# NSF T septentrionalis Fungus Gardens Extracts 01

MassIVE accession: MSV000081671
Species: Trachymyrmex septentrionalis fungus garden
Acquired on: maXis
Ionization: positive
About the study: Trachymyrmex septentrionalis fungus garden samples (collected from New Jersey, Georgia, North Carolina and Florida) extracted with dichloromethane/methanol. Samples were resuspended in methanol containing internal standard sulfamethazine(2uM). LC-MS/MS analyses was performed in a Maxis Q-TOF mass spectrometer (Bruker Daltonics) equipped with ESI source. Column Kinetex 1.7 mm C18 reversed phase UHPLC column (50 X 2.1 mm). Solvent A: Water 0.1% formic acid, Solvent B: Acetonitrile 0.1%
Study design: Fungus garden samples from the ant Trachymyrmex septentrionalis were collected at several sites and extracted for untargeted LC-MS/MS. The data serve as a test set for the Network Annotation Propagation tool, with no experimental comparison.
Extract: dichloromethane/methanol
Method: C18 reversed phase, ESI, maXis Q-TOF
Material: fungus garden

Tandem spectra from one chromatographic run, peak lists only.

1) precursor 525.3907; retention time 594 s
249.076  62, 262.049  71, 273.220  59, 378.376  69, 395.263  73, 418.383  59, 459.812  61, 508.448  74, 522.505  79, 525.396  999

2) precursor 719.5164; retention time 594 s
328.080  179, 453.214  618, 467.236  388, 468.233  201, 575.499  313, 579.355  426, 593.374  774, 594.374  475, 716.537  202, 719.515  999

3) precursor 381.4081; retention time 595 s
198.998  54, 199.966  124, 201.961  39, 205.189  22, 279.263  34, 285.186  24, 298.309  999, 299.311  182

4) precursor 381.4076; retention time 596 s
199.966  97, 226.122  21, 298.310  999, 299.312  142, 300.314  80

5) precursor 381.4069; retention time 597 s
181.001  23, 199.968  99, 213.976  20, 298.310  999, 299.315  193, 336.151  21, 336.269  28

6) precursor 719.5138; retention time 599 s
266.280  205, 453.219  559, 467.233  240, 538.521  999, 539.520  476, 573.482  220, 593.381  472, 594.378  353, 717.529  433, 719.513  877

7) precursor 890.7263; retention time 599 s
283.263  999, 284.268  128, 285.265  31, 309.276  842, 310.283  144, 337.122  36, 415.343  33, 887.609  61, 888.608  60, 890.722  43

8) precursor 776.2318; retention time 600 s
184.073  219, 223.063  250, 285.010  201, 299.061  462, 341.017  193, 355.070  999, 356.069  363, 359.029  456, 429.090  192, 719.517  185

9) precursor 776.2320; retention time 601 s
184.072  343, 223.064  189, 285.010  205, 299.060  420, 355.070  999, 356.071  298, 359.030  283, 371.100  177, 429.092  175, 719.515  257

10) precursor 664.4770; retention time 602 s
187.148  93, 334.200  114, 372.250  88, 440.234  169, 492.328  185, 495.262  112, 552.352  606, 662.493  193, 662.524  114, 664.482  999

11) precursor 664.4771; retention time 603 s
219.174  140, 245.091  145, 278.144  126, 364.363  125, 380.207  282, 492.338  189, 552.351  592, 553.355  121, 662.480  226, 664.480  999

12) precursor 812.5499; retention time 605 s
184.072  245, 263.242  100, 283.123  148, 362.165  96, 380.166  83, 599.504  999, 600.507  388, 600.563  97, 601.507  150, 634.578  89

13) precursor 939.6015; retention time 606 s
313.272  181, 314.272  101, 337.271  60, 338.277  115, 391.173  98, 575.511  84, 576.501  82, 639.245  121, 640.242  63, 939.598  999

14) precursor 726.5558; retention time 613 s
228.089  358, 290.144  566, 318.133  408, 336.146  498, 340.215  999, 443.286  335, 452.338  432, 453.342  401, 554.405  386, 666.532  500

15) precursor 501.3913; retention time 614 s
194.197  62, 223.172  74, 309.248  69, 327.243  61, 358.348  79, 445.360  61, 469.365  793, 470.376  90, 499.499  102, 501.391  999

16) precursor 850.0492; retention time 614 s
283.263  427, 284.264  121, 309.279  519, 310.282  220, 388.141  30, 779.582  35, 807.999  999, 809.013  110, 847.597  57, 847.673  75

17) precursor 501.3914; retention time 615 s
177.134  169, 187.163  206, 223.114  158, 284.293  173, 325.258  179, 469.364  999, 470.362  302, 498.501  194, 499.491  173, 501.392  387

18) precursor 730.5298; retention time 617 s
211.099  250, 239.095  519, 257.102  179, 294.140  334, 391.284  492, 477.315  414, 560.264  452, 561.267  199, 562.253  177, 730.521  999

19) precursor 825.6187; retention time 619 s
288.165  169, 306.169  260, 316.151  95, 323.162  80, 334.164  999, 335.166  213, 336.170  78, 352.175  713, 353.178  108, 770.551  80

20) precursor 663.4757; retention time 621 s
197.081  187, 217.193  212, 257.224  240, 290.147  198, 308.146  310, 317.157  172, 382.361  186, 645.475  191, 661.463  999, 663.474  578

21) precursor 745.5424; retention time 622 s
308.149  186, 309.158  78, 572.384  119, 600.508  244, 601.507  142, 632.416  130, 684.521  361, 685.525  143, 742.520  136, 745.542  999

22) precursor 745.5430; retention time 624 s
251.091  201, 253.109  105, 308.151  124, 600.510  192, 601.513  122, 632.415  107, 684.513  265, 685.530  114, 742.518  140, 745.540  999

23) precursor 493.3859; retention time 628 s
166.986  71, 191.180  58, 269.137  378, 270.136  89, 295.224  64, 381.259  999, 382.263  570, 440.408  72, 472.484  79, 493.383  711

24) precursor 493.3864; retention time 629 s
248.169  123, 251.050  118, 255.300  119, 269.138  310, 280.189  107, 381.260  999, 382.267  118, 434.405  106, 476.311  159, 493.381  608

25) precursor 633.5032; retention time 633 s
262.101  81, 280.264  94, 323.259  105, 328.207  94, 352.325  84, 403.227  91, 630.501  86, 631.493  475, 631.608  107, 633.509  999

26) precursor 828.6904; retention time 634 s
309.279  999, 310.283  322, 311.288  29, 388.243  46, 652.579  44, 824.623  29, 825.626  36, 826.628  45, 826.836  20

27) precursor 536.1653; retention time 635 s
225.044  279, 239.096  192, 281.049  740, 282.051  165, 282.279  328, 299.061  999, 300.061  282, 326.965  248, 415.043  236, 534.482  188

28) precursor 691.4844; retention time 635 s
327.084  286, 453.221  512, 454.221  304, 565.347  583, 566.341  337, 575.503  315, 579.360  344, 580.360  258, 689.531  840, 691.487  999

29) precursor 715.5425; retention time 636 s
183.077  72, 187.077  95, 195.003  125, 225.092  130, 227.111  63, 523.469  73, 573.484  112, 574.497  90, 680.622  134, 713.464  999

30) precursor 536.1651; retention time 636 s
281.051  499, 282.048  180, 282.279  427, 299.060  999, 300.060  245, 326.964  299, 344.981  152, 345.981  131, 355.074  140, 359.031  213

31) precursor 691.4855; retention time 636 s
327.080  327, 351.246  275, 439.201  678, 453.217  520, 526.437  204, 565.341  615, 566.346  251, 579.369  259, 689.534  999, 691.481  999

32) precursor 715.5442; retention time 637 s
187.076  119, 195.001  98, 225.091  265, 227.105  80, 251.109  235, 261.210  69, 294.246  75, 307.171  68, 523.468  184, 713.464  999

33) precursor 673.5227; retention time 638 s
177.088  999, 178.086  110, 193.120  522, 265.176  697, 337.232  421, 338.244  172, 425.315  77, 426.320  106, 497.383  228, 673.526  84

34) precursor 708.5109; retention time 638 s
453.224  105, 565.344  381, 579.363  240, 594.401  131, 691.483  999, 692.491  399, 693.479  171, 705.567  133, 706.533  173, 706.596  153

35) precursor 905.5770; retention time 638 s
297.280  222, 309.279  67, 567.264  183, 568.262  119, 626.268  215, 627.276  447, 628.288  163, 902.658  75, 903.619  89, 905.575  999

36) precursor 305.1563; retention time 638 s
217.878  55, 235.886  129, 253.911  148, 256.880  97, 303.311  150, 305.158  999

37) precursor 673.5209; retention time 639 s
177.086  999, 178.087  220, 193.118  463, 265.173  259, 337.233  556, 353.266  429, 425.314  231, 497.377  372, 670.655  163, 671.488  219

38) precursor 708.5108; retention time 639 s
437.339  136, 565.343  467, 566.344  131, 579.357  162, 594.395  105, 691.485  999, 692.485  500, 693.505  118, 706.523  375, 706.586  202

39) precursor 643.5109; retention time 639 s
177.086  999, 178.087  202, 193.119  892, 209.152  144, 220.211  105, 337.233  988, 338.238  275, 353.266  247, 497.379  544, 498.378  378

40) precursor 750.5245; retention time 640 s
234.221  304, 565.340  575, 566.351  221, 567.349  117, 579.361  117, 691.483  999, 692.488  356, 733.531  290, 734.530  129, 748.606  153

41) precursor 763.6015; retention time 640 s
431.224  95, 579.365  119, 599.518  124, 621.482  191, 623.386  106, 705.497  112, 722.024  96, 760.608  90, 761.563  121, 763.607  999

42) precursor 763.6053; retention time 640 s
184.073  80, 257.225  70, 284.267  93, 579.380  78, 621.483  216, 622.498  77, 719.459  108, 720.458  100, 761.531  137, 763.605  999

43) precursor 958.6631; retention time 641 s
230.163  66, 314.173  65, 389.173  60, 406.192  139, 431.309  57, 678.536  56, 758.885  61, 792.611  70, 956.654  164, 958.658  999

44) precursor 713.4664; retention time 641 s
199.145  80, 228.105  70, 523.474  178, 524.480  71, 540.451  81, 573.493  80, 692.492  69, 693.497  98, 711.530  98, 713.462  999

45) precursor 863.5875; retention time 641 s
307.267  120, 311.105  176, 394.145  96, 442.340  99, 752.477  115, 801.562  119, 803.558  113, 804.559  145, 861.565  180, 863.582  999

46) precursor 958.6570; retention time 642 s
340.115  57, 404.167  49, 406.186  57, 407.189  101, 599.863  41, 897.624  65, 902.627  47, 955.760  44, 956.646  120, 958.659  999

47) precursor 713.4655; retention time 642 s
215.043  55, 225.091  57, 290.214  47, 523.467  124, 524.472  73, 573.478  71, 676.591  54, 692.477  79, 693.486  65, 713.466  999

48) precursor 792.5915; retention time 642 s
269.974  83, 575.506  142, 577.508  80, 594.374  132, 622.536  79, 733.529  189, 734.577  80, 789.612  272, 790.633  284, 792.596  999

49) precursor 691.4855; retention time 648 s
284.267  205, 327.073  164, 439.207  362, 453.220  427, 454.221  190, 565.349  999, 566.348  517, 579.371  210, 689.503  170, 691.484  861

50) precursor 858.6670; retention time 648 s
293.098  242, 297.275  231, 309.280  309, 311.106  271, 526.454  666, 527.440  199, 678.600  999, 679.600  452, 680.620  321, 696.605  243

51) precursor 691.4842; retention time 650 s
327.080  239, 439.207  227, 440.207  167, 453.218  629, 454.219  266, 565.340  862, 566.350  256, 579.365  338, 688.529  155, 691.482  999

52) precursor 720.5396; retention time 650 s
195.005  98, 278.141  82, 496.290  290, 579.356  66, 608.417  557, 609.413  277, 705.495  128, 706.499  70, 718.585  64, 720.541  999

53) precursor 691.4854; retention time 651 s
327.078  450, 439.210  393, 453.209  420, 454.222  445, 565.341  797, 566.362  231, 579.355  650, 580.361  289, 689.487  213, 691.484  999

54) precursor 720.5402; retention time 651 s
453.207  116, 496.295  159, 548.393  151, 579.360  377, 608.413  520, 609.416  177, 703.490  120, 705.509  246, 706.510  156, 720.539  999

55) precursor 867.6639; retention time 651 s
288.159  128, 316.154  189, 335.170  86, 344.151  83, 362.159  999, 363.165  196, 380.171  555, 381.177  156, 436.234  92, 865.670  227

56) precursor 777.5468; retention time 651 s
184.073  295, 203.178  90, 267.085  220, 284.190  92, 437.333  103, 663.405  112, 693.978  318, 717.521  102, 775.534  390, 777.554  999

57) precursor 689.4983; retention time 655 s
222.059  116, 241.061  109, 327.079  130, 453.221  205, 565.340  113, 566.340  160, 577.378  342, 579.361  147, 619.523  271, 689.494  999

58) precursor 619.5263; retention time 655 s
180.153  197, 216.001  159, 219.178  150, 232.072  151, 362.336  162, 429.285  148, 599.487  155, 616.522  177, 616.555  206, 619.520  999

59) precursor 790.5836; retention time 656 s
184.072  155, 219.174  113, 575.492  130, 618.428  140, 674.487  134, 733.527  155, 786.584  299, 787.586  447, 788.593  260, 790.579  999

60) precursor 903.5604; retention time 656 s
591.259  999, 592.260  755, 608.269  308, 609.265  732, 610.280  233, 885.564  157, 886.549  199, 901.580  162, 901.770  188, 903.568  564
